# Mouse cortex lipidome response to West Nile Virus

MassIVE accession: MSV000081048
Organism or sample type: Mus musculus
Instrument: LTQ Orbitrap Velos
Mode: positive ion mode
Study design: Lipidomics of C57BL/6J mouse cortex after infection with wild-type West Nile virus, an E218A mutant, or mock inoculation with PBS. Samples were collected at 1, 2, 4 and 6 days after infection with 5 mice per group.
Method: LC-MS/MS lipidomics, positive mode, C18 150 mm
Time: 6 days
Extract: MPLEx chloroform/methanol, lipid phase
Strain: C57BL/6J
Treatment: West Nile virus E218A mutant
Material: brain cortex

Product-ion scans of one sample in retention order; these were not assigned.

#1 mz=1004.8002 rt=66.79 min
300.2819 24
376.1578 23
417.2695 21
423.4510 43
508.5804 21
651.5564 25
692.4625 22
711.5106 29
722.5609 63
731.3994 40
889.5687 33
913.7240 39
931.8228 40
960.2871 55
962.0460 27
963.5044 47
964.2379 22
965.9761 58
967.8910 30
986.3145 100
988.4164 46
1001.3582 21

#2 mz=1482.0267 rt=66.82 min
601.7191 5
603.6961 9
604.6659 16
797.9608 7
828.9460 8
830.6133 9
853.7291 7
857.7786 6
875.7405 10
876.6384 7
877.5551 100
878.5354 43
879.6089 23
880.5789 12
881.6062 7
886.5067 7
893.5131 8
1093.9740 10
1125.0574 7
1408.7843 6
1463.3622 23
1464.4365 7

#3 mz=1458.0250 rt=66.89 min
396.8434 18
423.0750 18
603.5781 100
605.5023 32
621.7973 8
825.5649 29
1156.7490 20
1189.5758 84
1269.7520 25
1360.8700 41
1439.2699 74
1447.3378 41

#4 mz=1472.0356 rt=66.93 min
575.6056 33
599.6034 27
623.6378 22
823.4585 11
847.6309 38
849.5538 31
871.6046 39
873.6744 75
874.4253 12
875.7533 14
879.5891 26
895.4766 20
897.4890 100
899.6278 15
905.5697 16
923.4635 11
1215.7596 16
1358.2415 16
1412.2699 12
1414.8857 20
1415.6422 17
1428.8818 14

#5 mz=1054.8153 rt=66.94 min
448.0352 8
526.4240 6
548.8097 4
588.6603 2
629.3257 18
768.6597 18
851.8685 3
881.8217 3
967.2212 9
998.5659 7
1009.8176 5
1014.2296 4
1019.8762 10
1027.1945 8
1036.9248 21
1037.7069 6
1054.8116 100

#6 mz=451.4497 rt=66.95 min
123.0524 1
149.1320 1
153.1284 1
181.1227 1
191.1923 1
195.2015 1
209.2243 1
223.2299 1
251.2605 1
265.2543 1
307.2722 1
359.3333 4
361.3663 3
377.3727 16
379.4536 4
397.3853 100
433.4406 1

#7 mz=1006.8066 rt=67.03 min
357.1654 36
360.4174 8
431.0353 14
449.5111 14
455.7255 21
479.9553 17
526.3651 11
543.7017 22
636.7948 36
721.3068 10
790.8882 22
800.6573 25
879.6743 21
882.5543 12
895.6818 39
899.4755 19
946.0085 10
959.9805 11
961.8938 14
964.7041 14
988.4238 100
989.2491 57

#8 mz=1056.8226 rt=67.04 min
300.6862 9
363.1931 36
453.1932 45
486.7387 57
610.8885 24
722.6936 19
772.5332 37
804.5535 64
836.9305 23
892.8591 43
959.9591 41
1020.8295 81
1039.3129 100
1040.1692 62

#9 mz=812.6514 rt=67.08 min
184.0377 21
208.0336 30
301.2763 21
377.2943 24
515.4349 71
528.4216 51
547.3380 30
550.4923 98
625.6095 46
630.8520 45
637.4352 20
649.6609 15
673.4940 39
754.4283 16
769.5487 48
785.5568 80
794.7075 100

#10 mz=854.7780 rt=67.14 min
308.2170 7
365.2648 6
430.7432 5
528.7854 11
548.6162 5
573.4193 5
574.3796 6
599.3602 17
603.6117 7
613.7662 6
646.5151 8
651.3955 11
653.1646 9
727.9382 8
745.7971 8
767.6854 6
790.1611 7
813.7743 8
823.7865 5
827.2878 20
837.9236 100
839.9325 5

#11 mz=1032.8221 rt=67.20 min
363.2609 36
437.6598 52
451.4263 37
460.4966 48
520.4769 50
614.7612 36
663.9605 66
747.7177 35
749.3052 57
750.6003 39
795.5291 46
833.5251 68
879.0457 46
945.9309 66
958.0349 55
958.7909 74
995.2336 53
1000.6647 85
1005.1227 90
1014.3578 90
1015.2357 100
1016.5219 58

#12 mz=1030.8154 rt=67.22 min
353.3388 11
407.8093 11
478.2701 17
496.5330 20
504.3986 62
609.9652 12
623.8904 15
651.7036 28
747.1436 25
748.6052 17
756.8550 11
763.9355 11
766.6969 100
768.7631 11
792.6083 34
847.7933 23
968.0376 39
970.6892 52
972.0188 15
1012.0455 41
1012.9480 32
1022.3701 16

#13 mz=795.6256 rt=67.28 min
177.1068 5
196.9926 22
264.3217 46
265.2706 18
333.3428 5
337.3665 6
369.2937 5
517.5759 5
555.2137 4
557.6716 5
573.4521 4
603.7324 6
615.5984 100
617.1826 10
618.0159 11
618.8945 5
632.5876 18
633.8048 25
739.6239 5
759.7743 4
767.8010 8
777.7924 16

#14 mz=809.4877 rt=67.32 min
265.3020 7
279.0535 6
383.4444 4
482.4564 6
524.4839 4
540.4915 4
579.5869 4
616.6222 4
617.6862 4
628.4706 13
629.7199 100
631.7722 13
647.7457 36
725.7817 7
751.4408 4
763.9690 4
773.6864 6
790.6573 4
791.7643 8
792.3765 5
800.1208 11
800.9867 5

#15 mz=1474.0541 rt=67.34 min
575.5502 23
577.6479 12
597.5442 7
601.6098 7
603.5202 18
623.6420 9
625.4767 26
849.5150 61
850.4788 4
851.4867 23
853.4308 14
871.5082 54
872.6515 6
873.5360 27
874.6702 4
875.6027 23
877.5383 41
879.5758 5
881.3088 12
896.8857 5
897.5408 32
899.4425 100

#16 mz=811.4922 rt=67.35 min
184.0544 30
185.0727 4
264.1746 3
339.9556 17
341.0841 11
341.9670 11
417.4517 43
435.4052 97
436.4638 58
437.4493 100
628.6226 5
630.7100 11
631.7523 22
633.6185 2
648.8152 7
649.6774 12
713.5743 8
751.6899 8
752.5541 18
793.3076 17
794.4640 59
795.3464 2

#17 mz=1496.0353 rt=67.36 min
599.2833 17
625.5717 29
647.6903 13
853.7229 15
871.4607 82
872.4808 13
873.4769 16
875.1853 18
891.6046 14
892.6248 28
893.5624 57
894.5951 33
895.7323 30
897.1943 13
898.4169 38
899.5922 100
903.4817 25
918.6150 12
921.6387 22
1451.4779 14
1460.0118 15
1477.4828 14

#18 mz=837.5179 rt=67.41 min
341.3013 19
414.4096 20
425.4451 18
515.3044 17
541.5279 22
653.4550 56
655.7469 25
677.0778 51
741.0508 50
751.8696 13
761.5776 17
766.7959 17
776.4349 33
778.6497 20
779.7086 19
782.6801 14
791.7241 31
794.6122 34
795.5339 100
796.2188 22
820.1354 16
820.9711 91

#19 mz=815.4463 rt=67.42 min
184.0425 14
392.2587 6
549.3560 5
601.7614 5
607.2928 6
630.7062 11
673.4833 15
674.6642 100
675.3492 5
682.1161 8
692.7194 14
717.6383 35
771.5753 25
772.5778 82
786.8035 6
796.7916 31
797.8588 38
798.8879 11
799.6180 7

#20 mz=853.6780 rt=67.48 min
227.1385 16
451.6512 28
477.4569 28
529.5524 27
661.0587 100
712.7267 50
755.5315 75
764.9930 29
793.0493 56
795.6478 56
817.9642 62
831.6405 15
835.8772 86
836.8104 30

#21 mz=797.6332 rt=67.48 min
95.0855 3
109.1010 5
110.1042 1
121.1010 2
123.1168 3
135.1163 2
149.1322 3
161.1325 1
163.1478 3
175.1484 1
184.0726 2
189.1637 1
197.0805 77
198.0839 35
199.0856 8
203.1802 1
211.0958 1
216.1820 2
237.1115 2
765.6050 3
766.6129 3
797.6334 100

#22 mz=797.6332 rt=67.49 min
197.0965 21
198.0632 10
199.1128 4
238.1237 4
509.5868 3
545.5335 5
587.6472 5
601.5336 3
605.5150 4
647.6323 3
656.5226 6
687.5721 4
699.4053 3
727.5686 4
733.8157 3
741.6910 4
760.9069 3
764.8523 3
765.7217 11
766.6740 4
779.7461 8
797.6216 100

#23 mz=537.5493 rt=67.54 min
114.1555 37
150.0691 30
175.0698 35
187.1327 77
191.1636 58
196.9264 53
203.1967 26
211.2491 18
223.1805 22
239.0559 58
253.2131 31
265.2629 86
295.3349 88
311.0885 67
421.4297 66
462.4102 22
465.4420 69
481.3326 100
505.4627 40
519.4850 42
520.2750 36

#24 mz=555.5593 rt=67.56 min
164.0505 39
278.2000 32
291.0972 25
319.3544 22
413.4454 38
447.4207 21
482.3674 58
486.4606 75
499.3356 100
537.4911 56
539.2722 46

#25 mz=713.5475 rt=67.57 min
196.9847 100
203.1498 10
211.0899 9
237.0670 11
265.2589 8
461.3788 15
467.3062 7
485.4729 11
503.4656 12
507.4787 11
508.8316 14
517.5253 16
524.6055 8
529.4490 19
629.5961 11
630.5859 12
631.9125 13
681.7085 10
682.4452 9
694.8281 11
695.6040 41
696.6499 50

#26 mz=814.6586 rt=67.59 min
184.0705 11
198.0431 17
207.9086 6
240.1937 6
261.1049 7
392.2901 37
420.3690 9
457.7673 12
541.5851 6
629.6748 35
651.3604 7
673.5658 100
674.3806 7
715.6321 6
716.4100 11
743.1023 7
770.4128 8
771.6074 72
773.3480 8
796.7386 28
797.7854 20
798.4357 8

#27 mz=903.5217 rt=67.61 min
871.5861 100

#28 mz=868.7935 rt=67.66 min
207.9529 10
307.1929 11
424.3272 48
592.7593 55
603.2985 13
628.7722 39
629.6880 29
655.6559 49
661.6177 12
738.6906 24
797.0299 23
808.8966 30
809.8174 26
812.5509 33
829.0895 13
847.3224 23
851.0369 100
851.8208 64

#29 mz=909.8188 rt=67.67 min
239.0603 5
435.4949 5
437.4604 4
554.2490 5
569.5658 5
626.8359 6
635.8174 7
649.5562 4
698.1307 5
727.7043 5
766.7413 5
775.3652 10
798.9786 4
850.5936 8
851.7523 7
865.6865 5
866.8279 4
881.4309 9
892.0005 25
892.9098 27
894.0807 5
909.8082 100

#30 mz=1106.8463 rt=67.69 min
450.4035 34
470.3698 33
479.7300 26
496.5016 22
504.1617 27
524.3850 24
526.2463 27
545.3907 26
572.4547 21
699.7136 21
730.3973 24
776.2926 28
820.7323 89
857.3021 29
971.6954 27
1047.0586 25
1050.8318 54
1061.9480 28
1066.1104 43
1079.6318 89
1089.0720 100
1090.4149 37
